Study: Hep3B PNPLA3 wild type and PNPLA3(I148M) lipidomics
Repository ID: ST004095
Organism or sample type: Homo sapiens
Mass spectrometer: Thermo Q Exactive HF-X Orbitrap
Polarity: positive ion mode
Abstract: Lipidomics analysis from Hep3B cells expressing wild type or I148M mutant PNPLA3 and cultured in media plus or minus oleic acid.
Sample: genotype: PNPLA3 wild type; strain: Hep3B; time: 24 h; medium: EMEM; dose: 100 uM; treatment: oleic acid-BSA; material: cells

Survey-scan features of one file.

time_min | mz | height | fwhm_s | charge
19.20 | 1449.9728 | 2.0e6 | 11 | -
19.20 | 847.6779 | 1.8e6 | 7 | -
19.20 | 865.6629 | 1.2e6 | 5 | -
19.20 | 1644.4152 | 8.2e5 | 12 | 1
19.20 | 1669.4281 | 8.1e5 | 6 | 1
19.20 | 1598.3507 | 7.5e5 | 12 | -
19.20 | 1674.3831 | 6.4e5 | 5 | 1
19.20 | 239.1487 | 5.2e5 | 28 | -
19.20 | 400.3207 | 5.2e5 | 28 | -
19.22 | 1428.9982 | 3.7e6 | 11 | -
19.22 | 915.6831 | 3.2e6 | 7 | 1
19.22 | 932.7697 | 2.9e6 | 13 | 1
19.22 | 573.4874 | 2.0e6 | 16 | 1
19.22 | 882.7571 | 1.9e6 | 5 | -
19.22 | 951.7840 | 1.5e6 | 7 | 1
19.22 | 1594.3995 | 1.2e6 | 12 | -
19.22 | 1697.4514 | 8.7e5 | 5 | -
19.22 | 1695.4436 | 8.5e5 | 9 | -
19.22 | 811.9187 | 8.0e5 | 9 | -
19.22 | 391.2837 | 6.9e5 | 34 | -
19.22 | 546.2846 | 6.9e5 | 28 | -
19.22 | 1624.3642 | 5.3e5 | 7 | 1
19.22 | 597.4882 | 5.0e5 | 4 | -
19.23 | 703.6255 | 5.9e6 | 251 | -
19.23 | 825.6846 | 1.9e6 | 13 | -
19.23 | 936.8005 | 8.3e5 | 7 | -
19.23 | 864.7634 | 7.0e5 | 9 | -
19.23 | 716.5512 | 7.0e5 | 33 | -
19.23 | 1701.4029 | 5.6e5 | 6 | -
19.25 | 874.7488 | 3.2e6 | 13 | 1
19.25 | 519.4404 | 2.6e6 | 13 | 1
19.25 | 687.6305 | 2.5e6 | 227 | -
19.25 | 840.6555 | 2.3e6 | 13 | 1
19.25 | 725.6864 | 1.6e6 | 21 | -
19.25 | 724.6802 | 1.5e6 | 5 | -
19.25 | 860.7701 | 1.5e6 | 10 | 1
19.25 | 602.5218 | 1.2e6 | 14 | -
19.25 | 411.3618 | 1.1e6 | 4 | -
19.25 | 1619.4106 | 8.4e5 | 9 | 1
19.25 | 825.6114 | 7.5e5 | 8 | -
19.25 | 1521.0493 | 6.3e5 | 22 | -
19.25 | 408.3680 | 6.2e5 | 55 | -
19.25 | 930.8473 | 6.1e5 | 8 | -
19.25 | 1470.9252 | 5.3e5 | 9 | -
19.25 | 826.6294 | 5.0e5 | 8 | -
19.26 | 1454.0082 | 4.4e6 | 8 | 1
19.26 | 754.6913 | 1.9e6 | 5 | -
19.26 | 1475.9858 | 1.6e6 | 9 | 1
19.26 | 441.2987 | 6.3e5 | 5 | -
19.26 | 758.5696 | 5.7e5 | 6 | -
19.28 | 885.6726 | 6.0e6 | 5 | 1
19.28 | 901.6468 | 1.9e6 | 6 | 1
19.28 | 781.6123 | 1.3e6 | 5 | 1
19.28 | 535.3776 | 1.2e6 | 5 | -
19.28 | 1267.1540 | 1.1e6 | 7 | 1
19.28 | 603.4405 | 1.0e6 | 5 | -
19.28 | 399.2515 | 9.8e5 | 5 | -
19.28 | 739.5703 | 9.6e5 | 7 | 1
19.28 | 645.4893 | 9.5e5 | 5 | -
19.28 | 467.3151 | 8.9e5 | 5 | -
19.28 | 713.5499 | 7.8e5 | 4 | -
19.28 | 577.4246 | 7.5e5 | 4 | -
19.29 | 936.7417 | 2.4e6 | 5 | 1
19.29 | 1026.8118 | 1.6e6 | 5 | 1
19.29 | 1251.1391 | 1.4e6 | 7 | -
19.29 | 1475.0522 | 1.4e6 | 9 | -
19.29 | 1682.4101 | 1.2e6 | 4 | -
19.29 | 1478.0026 | 1.1e6 | 11 | -
19.29 | 1250.1343 | 1.1e6 | 5 | -
19.29 | 939.7407 | 9.8e5 | 5 | 1
19.29 | 671.5029 | 9.8e5 | 5 | -
19.29 | 861.6939 | 7.9e5 | 7 | -
19.29 | 619.5292 | 7.7e5 | 4 | -
19.29 | 604.4437 | 6.4e5 | 4 | -
19.29 | 960.7909 | 5.4e5 | 6 | -
19.31 | 975.7408 | 6.7e6 | 5 | 1
19.31 | 945.8233 | 2.9e6 | 5 | -
19.31 | 1012.8294 | 6.3e5 | 4 | -
19.31 | 703.5396 | 6.2e5 | 53 | -
19.32 | 949.7248 | 3.7e6 | 4 | 1
19.32 | 991.7142 | 2.6e6 | 5 | 1
19.32 | 965.6991 | 1.2e6 | 4 | 1
19.32 | 860.7320 | 1.1e6 | 5 | -
19.32 | 1407.0062 | 8.1e5 | 9 | 1
19.32 | 394.3523 | 7.9e5 | 34 | -
19.32 | 1025.8236 | 7.8e5 | 4 | -
19.32 | 625.5179 | 6.9e5 | 4 | -
19.32 | 1005.8554 | 5.6e5 | 10 | 1
19.32 | 952.7417 | 5.5e5 | 4 | -
19.34 | 1001.7553 | 2.5e6 | 5 | 1
19.34 | 759.6725 | 1.3e6 | 130 | 1
19.34 | 1017.7298 | 1.2e6 | 4 | 1
19.34 | 504.0404 | 7.9e5 | 81 | -
19.34 | 1565.4118 | 7.8e5 | 4 | -
19.34 | 866.7794 | 7.4e5 | 5 | -
19.34 | 852.7051 | 5.5e5 | 11 | -
19.35 | 1497.0502 | 3.1e6 | 17 | -
19.35 | 865.6667 | 2.5e6 | 13 | 1
19.35 | 900.7650 | 2.3e6 | 17 | 1
19.35 | 886.7465 | 1.7e6 | 11 | 1
19.35 | 1499.0604 | 1.4e6 | 20 | -
19.35 | 468.3888 | 8.6e5 | 30 | -
19.37 | 811.6769 | 3.8e6 | 9 | 1
19.37 | 1433.0213 | 2.7e6 | 9 | 1
19.37 | 599.5025 | 1.4e6 | 11 | 1
19.37 | 1672.4480 | 1.3e6 | 4 | -
19.37 | 862.7475 | 1.2e6 | 13 | 1
19.37 | 918.7623 | 6.9e5 | 6 | -
19.37 | 826.7280 | 6.1e5 | 4 | -
19.37 | 256.2633 | 5.8e5 | 94 | -
19.37 | 837.6058 | 5.6e5 | 14 | -
19.38 | 915.6837 | 6.2e6 | 7 | 1
19.38 | 937.7780 | 5.2e6 | 6 | 1
19.38 | 950.7804 | 3.9e6 | 8 | 1
19.38 | 785.6624 | 2.8e6 | 6 | 1
19.38 | 535.4712 | 1.8e6 | 8 | 1
19.38 | 545.4556 | 1.7e6 | 12 | 1
19.38 | 886.9802 | 1.4e6 | 5 | -
19.38 | 902.6310 | 1.3e6 | 5 | -
19.38 | 878.7302 | 1.2e6 | 7 | -
19.38 | 507.4403 | 1.2e6 | 6 | -
19.38 | 827.6512 | 1.1e6 | 7 | -
19.38 | 452.3943 | 8.0e5 | 227 | -
19.38 | 223.6845 | 7.6e5 | 6 | -
19.40 | 549.4871 | 5.2e6 | 10 | -
19.40 | 1498.0566 | 2.8e6 | 17 | -
19.40 | 1771.4779 | 1.2e6 | 5 | 1
19.40 | 1696.4478 | 1.1e6 | 8 | 1
19.40 | 595.4715 | 1.1e6 | 5 | -
19.40 | 1684.4464 | 9.9e5 | 4 | -
19.40 | 747.6627 | 9.6e5 | 33 | -
19.40 | 1727.4169 | 8.1e5 | 7 | -
19.40 | 679.6343 | 8.1e5 | 33 | -
19.40 | 563.5028 | 8.1e5 | 11 | -
19.40 | 509.4559 | 7.9e5 | 5 | -
19.40 | 1709.4569 | 7.6e5 | 7 | 1
19.40 | 718.6158 | 6.5e5 | 17 | -
19.40 | 204.0976 | 6.2e5 | 39 | -
19.40 | 1500.0645 | 6.1e5 | 6 | -
19.40 | 495.4405 | 5.6e5 | 6 | -
19.41 | 754.6916 | 4.9e6 | 6 | 1
19.41 | 1459.0354 | 3.4e6 | 11 | 1
19.41 | 873.6935 | 3.3e6 | 5 | 1
19.41 | 214.4568 | 2.1e6 | 12 | -
19.41 | 1797.4900 | 2.1e6 | 6 | 1
19.41 | 1747.4729 | 1.7e6 | 8 | 1
19.41 | 889.6667 | 1.6e6 | 4 | -
19.41 | 384.3254 | 1.6e6 | 18 | -
19.41 | 964.9090 | 1.2e6 | 84 | -
19.41 | 787.6043 | 8.2e5 | 25 | -
19.41 | 780.7493 | 8.1e5 | 5 | -
19.41 | 806.7677 | 7.9e5 | 10 | -
19.41 | 1753.4317 | 7.9e5 | 5 | -
19.41 | 1778.4404 | 7.6e5 | 7 | -
19.41 | 667.6612 | 5.9e5 | 19 | -
19.43 | 976.7937 | 7.7e6 | 6 | 1
19.43 | 1823.5068 | 3.6e6 | 4 | 1
19.43 | 911.7671 | 3.6e6 | 6 | 1
19.43 | 621.4869 | 2.4e6 | 5 | 1
19.43 | 1721.4581 | 1.8e6 | 5 | 1
19.43 | 921.6853 | 1.7e6 | 4 | -
19.43 | 1829.4657 | 1.4e6 | 6 | -
19.43 | 778.7637 | 1.1e6 | 4 | -
19.43 | 230.1947 | 9.5e5 | 6 | -
19.43 | 623.5011 | 9.0e5 | 8 | -
19.43 | 1032.8937 | 8.1e5 | 4 | -
19.43 | 230.4390 | 7.7e5 | 8 | -
19.43 | 1001.9050 | 6.8e5 | 37 | -
19.44 | 984.8765 | 7.3e6 | 118 | -
19.44 | 962.8144 | 3.1e6 | 6 | 1
19.44 | 649.5183 | 2.9e6 | 5 | 1
19.44 | 921.8589 | 2.6e6 | 4 | -
19.44 | 912.6528 | 2.4e6 | 8 | -
19.44 | 928.9942 | 2.4e6 | 5 | -
19.44 | 904.7468 | 1.9e6 | 4 | -
19.44 | 969.8362 | 1.7e6 | 18 | -
19.44 | 913.6426 | 1.7e6 | 5 | -
19.44 | 523.4714 | 1.6e6 | 10 | 1
19.44 | 930.0110 | 1.5e6 | 5 | -
19.44 | 561.4870 | 1.3e6 | 12 | -
19.44 | 230.1880 | 1.3e6 | 6 | -
19.44 | 813.6845 | 1.3e6 | 20 | -
19.44 | 1803.4497 | 9.9e5 | 4 | 1
19.44 | 438.2269 | 6.4e5 | 7 | -
19.44 | 223.6899 | 6.1e5 | 6 | -
19.44 | 601.4722 | 5.8e5 | 14 | -
19.44 | 275.2771 | 5.7e5 | 38 | -
19.46 | 438.3787 | 1.2e6 | 237 | -
19.46 | 1850.5237 | 9.9e5 | 6 | -
19.46 | 218.2112 | 7.5e5 | 47 | -
19.46 | 571.4614 | 5.4e5 | 4 | -
19.47 | 796.7378 | 4.6e6 | 4 | 1
19.47 | 958.7850 | 2.3e6 | 6 | 1
19.47 | 1737.4789 | 8.3e5 | 4 | -
19.47 | 234.0968 | 7.9e5 | 12 | -
19.47 | 533.4562 | 7.4e5 | 8 | -
19.47 | 797.6593 | 6.8e5 | 4 | -
19.47 | 686.6554 | 6.3e5 | 42 | -
19.49 | 967.7138 | 4.0e6 | 5 | 1
19.49 | 1548.3865 | 1.1e6 | 5 | 1
